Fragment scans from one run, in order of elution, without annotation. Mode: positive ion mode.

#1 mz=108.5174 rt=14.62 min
87.0046; 100 / 98.0112; 85 / 88.0035; 51 / 96.0085; 31 / 95.0115; 28 / 97.0124; 26 / 78.9990; 25 / 81.9349; 18 / 106.0230; 18 / 97.0961; 9

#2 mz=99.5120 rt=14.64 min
88.0048; 100 / 97.0087; 84 / 98.0071; 19 / 89.0005; 18 / 78.9948; 10 / 87.0077; 7 / 79.9965; 3 / 90.9418; 3 / 96.0019; 3 / 93.0046; 3 / 84.9945; 2

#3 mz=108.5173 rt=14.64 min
87.0038; 100 / 96.0092; 81 / 98.0128; 53 / 97.0073; 39 / 88.0033; 34 / 83.9951; 17 / 99.8532; 12 / 77.9985; 12 / 106.0169; 12 / 79.0019; 12 / 82.9954; 8 / 80.9399; 7 / 99.9292; 7 / 100.9427; 6 / 98.9529; 4 / 79.0951; 2

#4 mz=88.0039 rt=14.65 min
88.0045; 100 / 85.0083; 85 / 78.9987; 82 / 81.0678; 56 / 84.0034; 31

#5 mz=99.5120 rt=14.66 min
97.0094; 100 / 88.0035; 56 / 98.0074; 33 / 89.0016; 14 / 96.0093; 11 / 78.9980; 11 / 87.0038; 9 / 77.9983; 5 / 83.9964; 5 / 79.9957; 5 / 93.0004; 3 / 87.1240; 2 / 84.9726; 1 / 84.9927; 1

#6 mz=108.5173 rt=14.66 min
87.0040; 100 / 96.0089; 34 / 77.9983; 17 / 82.9964; 9 / 97.0094; 7 / 95.0101; 7 / 98.0136; 7 / 88.0031; 6 / 85.0076; 5 / 86.0053; 5 / 99.9481; 5 / 105.0140; 4 / 98.0005; 3 / 90.9482; 3 / 106.0146; 3 / 100.0200; 2 / 79.0008; 2 / 99.0192; 2 / 100.9423; 2 / 95.9746; 1 / 82.0129; 1 / 77.0014; 1

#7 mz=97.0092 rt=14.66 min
87.0039; 100 / 97.0093; 56 / 88.0061; 50 / 77.9984; 31 / 81.9588; 14 / 85.0060; 13

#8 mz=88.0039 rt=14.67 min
77.9986; 100 / 86.0064; 19 / 85.0074; 18 / 84.0021; 14 / 75.9462; 13 / 82.9981; 11

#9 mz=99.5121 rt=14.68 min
97.0097; 100 / 89.0021; 70 / 88.0042; 62 / 87.0038; 61 / 98.0078; 53 / 78.9975; 43 / 77.9969; 17 / 79.0163; 16 / 88.0240; 15 / 96.0122; 11 / 79.9958; 9 / 86.0075; 8 / 76.1021; 6 / 89.9365; 5

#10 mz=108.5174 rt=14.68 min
87.0036; 100 / 96.0084; 51 / 77.9987; 21 / 99.9487; 7 / 86.0070; 7 / 82.9967; 6 / 105.0140; 6 / 95.0111; 5 / 98.0134; 5 / 77.0011; 4 / 87.0750; 2 / 90.9470; 2 / 94.8633; 1 / 88.0065; 1 / 88.0321; 1 / 104.0095; 1 / 97.9525; 1 / 99.0278; 1 / 101.9383; 1

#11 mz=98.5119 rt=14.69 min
87.0033; 100 / 96.0082; 98 / 97.0091; 22 / 77.9983; 16 / 88.0045; 15 / 82.9966; 7 / 78.9975; 5 / 86.0082; 4 / 86.9806; 3 / 83.9944; 3 / 89.0010; 2 / 85.0055; 2 / 79.9948; 2 / 95.0111; 1 / 90.9510; 1 / 81.9362; 1 / 96.0812; 1

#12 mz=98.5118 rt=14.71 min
87.0033; 100 / 96.0089; 82 / 97.0095; 19 / 77.9992; 18 / 82.9956; 6 / 88.0032; 4 / 88.0222; 3 / 90.9481; 2 / 86.0115; 2 / 89.0038; 2 / 91.0096; 1

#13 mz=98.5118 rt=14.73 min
87.0035; 100 / 96.0087; 75 / 77.9981; 19 / 97.0098; 15 / 88.0046; 8 / 87.0259; 2 / 86.0045; 2 / 96.0993; 2 / 86.9539; 2 / 90.9459; 1

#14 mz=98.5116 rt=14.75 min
87.0038; 100 / 96.0090; 76 / 77.9993; 16 / 97.0072; 9 / 88.0040; 6 / 95.0080; 3 / 78.9979; 2 / 96.0948; 2 / 86.0091; 2 / 86.9791; 2 / 90.9478; 2 / 86.9411; 2 / 82.9959; 1 / 92.0030; 1

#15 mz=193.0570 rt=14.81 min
161.0344; 100 / 170.0429; 92 / 179.0472; 57 / 193.0568; 48 / 152.0288; 44 / 190.0643; 43 / 143.0236; 41 / 155.0873; 38 / 185.0590; 37 / 128.9493; 36 / 168.0585; 32 / 134.0183; 25 / 141.9686; 24 / 151.0114; 24 / 184.0461; 21 / 164.9828; 18 / 124.9887; 18 / 175.1117; 18 / 175.0763; 16 / 145.9714; 15 / 155.0457; 15 / 159.0372; 14

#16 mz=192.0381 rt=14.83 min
160.0164; 100 / 146.9601; 92 / 135.0422; 91 / 172.0284; 79 / 128.9515; 74 / 185.0583; 66 / 180.0545; 61 / 186.0519; 56 / 190.0349; 54 / 169.0638; 53 / 123.9627; 46 / 168.9562; 46 / 164.0330; 45 / 152.0333; 41 / 115.9936; 39 / 190.0866; 39 / 192.0388; 39 / 107.0517; 38 / 107.9596; 38 / 131.0033; 38 / 158.0690; 35 / 97.9695; 33

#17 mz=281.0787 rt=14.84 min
281.0799; 100 / 231.9008; 19 / 259.8947; 16 / 272.0564; 14 / 200.8658; 13 / 239.9958; 12 / 213.0586; 11 / 190.8708; 10 / 93.0702; 9 / 216.0304; 8 / 232.9174; 8 / 229.0965; 8 / 173.8678; 7 / 245.9193; 7 / 265.1714; 7 / 225.0718; 7 / 257.8476; 7 / 239.8858; 7 / 138.0157; 7 / 184.9466; 7 / 274.8488; 7 / 213.1107; 6

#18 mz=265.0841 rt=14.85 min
265.0869; 100 / 155.0191; 24 / 177.0415; 20 / 218.0736; 20 / 229.0844; 18 / 210.0701; 17 / 202.0728; 15 / 109.0626; 13 / 197.8850; 13 / 134.0614; 13 / 153.9540; 13 / 233.0839; 13 / 163.0777; 12 / 222.2045; 12 / 163.8831; 12 / 219.8707; 12 / 116.9717; 11 / 177.9824; 11 / 233.0686; 11 / 113.9622; 11 / 138.0885; 11 / 182.9001; 11

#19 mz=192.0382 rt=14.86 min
146.9605; 100 / 128.9519; 80 / 149.9503; 79 / 189.0444; 74 / 192.0374; 72 / 181.0318; 69 / 185.0575; 63 / 160.0135; 61 / 190.0363; 51 / 182.0449; 49 / 125.9636; 36 / 164.9735; 35 / 178.0675; 32 / 150.9337; 31 / 159.9674; 31 / 144.0347; 30 / 145.9543; 30 / 105.0687; 28 / 167.9695; 28 / 137.9993; 28 / 170.0379; 28 / 174.0579; 27

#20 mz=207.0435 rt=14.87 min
125.9847; 100 / 84.9583; 83 / 143.9955; 68 / 185.0606; 32 / 162.0092; 27 / 183.9268; 27 / 159.9693; 25 / 169.9721; 25 / 143.9769; 24 / 120.9790; 23 / 178.0385; 23 / 128.9519; 23 / 189.0979; 23 / 130.9630; 22 / 133.0998; 22 / 128.0580; 21 / 146.9687; 21 / 159.1272; 21 / 173.9713; 21 / 207.0456; 20 / 79.0600; 20 / 153.0677; 20

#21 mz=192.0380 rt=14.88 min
192.0359; 100 / 146.9621; 77 / 128.9496; 58 / 172.0180; 56 / 105.9551; 44 / 132.9552; 37 / 131.9732; 34 / 123.9668; 33 / 159.0438; 33 / 164.9741; 29 / 150.9402; 28 / 167.9504; 27 / 189.0568; 27 / 160.0135; 26 / 149.9469; 25 / 122.9656; 25 / 136.9909; 25 / 150.0141; 25 / 151.0131; 24 / 187.0432; 24 / 173.0488; 24 / 88.9718; 23

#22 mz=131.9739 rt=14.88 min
86.0948; 100 / 104.0099; 73 / 131.9730; 61 / 88.0151; 43 / 117.9343; 35 / 103.9559; 32 / 87.8748; 31 / 90.9761; 30 / 113.9628; 29 / 122.0158; 29 / 120.0305; 23 / 112.9947; 22 / 84.0783; 21 / 99.0018; 19 / 100.9449; 18 / 98.9611; 17 / 123.9631; 16 / 128.9652; 16 / 87.0990; 15 / 90.9424; 15 / 116.9702; 15 / 116.9545; 12

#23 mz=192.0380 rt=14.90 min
128.9490; 100 / 185.0555; 31 / 160.0168; 29 / 189.0469; 29 / 113.9657; 25 / 172.0256; 24 / 192.0368; 24 / 167.9544; 21 / 183.0338; 21 / 146.9633; 21 / 135.0451; 20 / 177.0453; 20 / 150.9444; 19 / 181.0332; 19 / 151.9368; 18 / 108.9569; 15 / 169.0183; 15 / 125.9405; 14 / 129.9468; 14 / 131.0846; 14 / 128.0621; 14 / 84.9581; 13

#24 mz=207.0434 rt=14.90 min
125.9838; 100 / 143.9987; 68 / 84.9586; 65 / 146.9603; 65 / 207.0403; 63 / 174.9882; 28 / 186.9931; 27 / 202.9656; 27 / 180.8818; 26 / 141.9834; 25 / 161.0360; 25 / 176.0466; 25 / 196.0367; 24 / 169.0699; 24 / 181.0609; 23 / 153.0109; 22 / 162.0097; 22 / 179.0754; 21 / 189.1623; 20 / 162.9230; 20 / 165.0247; 20 / 184.2268; 20

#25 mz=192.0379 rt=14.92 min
128.9512; 100 / 192.0368; 53 / 172.0274; 39 / 167.9762; 34 / 185.0605; 34 / 164.9833; 32 / 146.9629; 31 / 189.0523; 21 / 108.9561; 17 / 88.9344; 13 / 169.9503; 13 / 130.9411; 13 / 176.9619; 13 / 190.0326; 13 / 160.0148; 12 / 161.0158; 12 / 188.9929; 12 / 115.9565; 12 / 187.0384; 12 / 126.9566; 11 / 170.9719; 11 / 137.0175; 10

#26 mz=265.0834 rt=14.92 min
265.0851; 100 / 213.0583; 36 / 225.0677; 29 / 185.9226; 26 / 142.9732; 22 / 241.0882; 22 / 128.9516; 21 / 199.0802; 21 / 179.8809; 20 / 213.0908; 20 / 195.0599; 19 / 219.9771; 19 / 202.9869; 19 / 186.0613; 18 / 202.9593; 18 / 182.9865; 17 / 225.9772; 16 / 179.9926; 16 / 223.8651; 16 / 236.8784; 16 / 97.9692; 15 / 134.9324; 15

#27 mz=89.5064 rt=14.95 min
87.0035; 100 / 77.9987; 33 / 86.0063; 12 / 81.9377; 8 / 88.0046; 3 / 79.0170; 2 / 79.9941; 2 / 77.0000; 1

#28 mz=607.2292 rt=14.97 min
349.1414; 100 / 350.1432; 26 / 346.2411; 11 / 281.0805; 9 / 213.0566; 8 / 345.2402; 7 / 125.0582; 7 / 243.0652; 5 / 243.1723; 5 / 244.1735; 5 / 378.1030; 4 / 386.1049; 4 / 491.1484; 4 / 229.0813; 3 / 285.0422; 3 / 228.0774; 3 / 282.0901; 3 / 282.9763; 2 / 185.0632; 2 / 549.0399; 2 / 395.1193; 2 / 494.1554; 2

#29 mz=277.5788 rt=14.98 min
274.0541; 100 / 265.0498; 30 / 275.0701; 29 / 213.0515; 29 / 266.0484; 22 / 198.0673; 19 / 187.0335; 18 / 201.9196; 17 / 141.9608; 17 / 254.9448; 17 / 258.8854; 17 / 175.0401; 15 / 189.0537; 15 / 149.0231; 14 / 226.9355; 14 / 236.9344; 14 / 275.1438; 14 / 150.9509; 14 / 227.0675; 14 / 232.0253; 14 / 229.0749; 14 / 245.9193; 13

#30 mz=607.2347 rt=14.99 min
349.1409; 100 / 350.1417; 23 / 346.2470; 14 / 213.0586; 9 / 244.0723; 9 / 491.1460; 7 / 281.0775; 6 / 345.2433; 6 / 243.1717; 5 / 243.0629; 5 / 351.1407; 5 / 229.0834; 5 / 81.0319; 4 / 347.2560; 4 / 244.1705; 4 / 395.1259; 4 / 290.0996; 3 / 393.0844; 3 / 492.1367; 3 / 371.1032; 3 / 175.0369; 3 / 361.2413; 3

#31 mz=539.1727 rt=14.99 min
281.0784; 100 / 282.0803; 15 / 299.0925; 12 / 185.0582; 4 / 300.0964; 4 / 280.1278; 2 / 229.0454; 2 / 229.0823; 2 / 349.0569; 2 / 349.1339; 2 / 409.9658; 2 / 347.0207; 2 / 510.3606; 2 / 304.9151; 2 / 95.0879; 2 / 273.7220; 2 / 90.9753; 2 / 119.0874; 2 / 145.0962; 2 / 455.9273; 2 / 417.1190; 2 / 440.9551; 2

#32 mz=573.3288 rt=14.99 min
345.2402; 100 / 349.1403; 71 / 346.2414; 27 / 243.1734; 15 / 213.0521; 11 / 81.0306; 8 / 343.2266; 7 / 125.0569; 7 / 243.0682; 5 / 183.1045; 5 / 229.0854; 4 / 347.0199; 4 / 251.0610; 4 / 109.0989; 4 / 343.0544; 4 / 249.0425; 3 / 449.8435; 3 / 521.2964; 3 / 126.0589; 3 / 223.0825; 3 / 484.7709; 3 / 278.8238; 3

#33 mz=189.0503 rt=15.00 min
128.9509; 100 / 145.9290; 89 / 105.9352; 80 / 163.9409; 66 / 181.9507; 41 / 118.9430; 37 / 146.9590; 34 / 121.9637; 34 / 135.9472; 32 / 117.9354; 32 / 131.0506; 29 / 128.0617; 23 / 187.0395; 21 / 159.0426; 20 / 167.0273; 17 / 123.9453; 17 / 131.9687; 16 / 132.9469; 16 / 185.0493; 16 / 119.9739; 15 / 146.0600; 14 / 160.0164; 14

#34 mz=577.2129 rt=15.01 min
349.1416; 100 / 350.1433; 30 / 346.2416; 15 / 213.0529; 11 / 321.1451; 7 / 251.0702; 7 / 243.1702; 6 / 345.2378; 5 / 323.1457; 4 / 228.0751; 4 / 292.0692; 3 / 351.1483; 3 / 185.0548; 3 / 243.0643; 3 / 311.1319; 3 / 460.4491; 3 / 95.0841; 2 / 320.1899; 2 / 346.1894; 2 / 486.5596; 2 / 183.0774; 2 / 208.8775; 2

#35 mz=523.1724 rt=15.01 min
265.0836; 100 / 281.0764; 51 / 267.1007; 24 / 285.1114; 13 / 282.0783; 9 / 266.0858; 8 / 299.0888; 7 / 311.0754; 6 / 213.0531; 6 / 387.1311; 5 / 259.0946; 5 / 228.0431; 5 / 318.0195; 5 / 210.0660; 5 / 182.0712; 5 / 260.1111; 4 / 420.1243; 4 / 107.0774; 4 / 240.0900; 4 / 420.1548; 4 / 285.0352; 4 / 306.1076; 4

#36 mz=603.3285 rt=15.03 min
349.1416; 100 / 345.2427; 86 / 243.1747; 27 / 346.2443; 27 / 213.0571; 15 / 81.0309; 12 / 244.1753; 11 / 125.0553; 10 / 281.0835; 10 / 228.0780; 9 / 347.2491; 6 / 214.0577; 5 / 378.0344; 5 / 327.1615; 5 / 243.0669; 5 / 259.1003; 4 / 109.0348; 4 / 377.0500; 4 / 386.2688; 4 / 229.0834; 4 / 377.0303; 4 / 299.1007; 4

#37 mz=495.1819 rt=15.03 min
265.0859; 100 / 251.0691; 41 / 267.0994; 30 / 266.0894; 18 / 269.0826; 8 / 213.0507; 7 / 243.0677; 7 / 378.1082; 6 / 268.1015; 4 / 285.1064; 4 / 252.0650; 4 / 185.0641; 4 / 225.0216; 4 / 286.1178; 3 / 241.0112; 3 / 333.0313; 3 / 465.4443; 3 / 269.2102; 3 / 270.0807; 3 / 247.9064; 3 / 300.8198; 3 / 373.9840; 3

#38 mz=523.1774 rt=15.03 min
265.0840; 100 / 281.0807; 48 / 267.1009; 16 / 282.0840; 9 / 266.0910; 8 / 213.0529; 6 / 400.0948; 5 / 299.0909; 4 / 227.0740; 4 / 229.0875; 4 / 491.1426; 3 / 264.9807; 3 / 355.1588; 3 / 402.1087; 3 / 143.0898; 3 / 290.0572; 3 / 264.2390; 3 / 180.9932; 3 / 258.0803; 3 / 162.1342; 3 / 267.0337; 3 / 339.8418; 3

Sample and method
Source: Citrus sinensis
Instrument: maXis 4G
Preparation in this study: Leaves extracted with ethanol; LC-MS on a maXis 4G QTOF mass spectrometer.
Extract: ethanol
Material: leaf
Method: maXis 4G LC-MS
Project: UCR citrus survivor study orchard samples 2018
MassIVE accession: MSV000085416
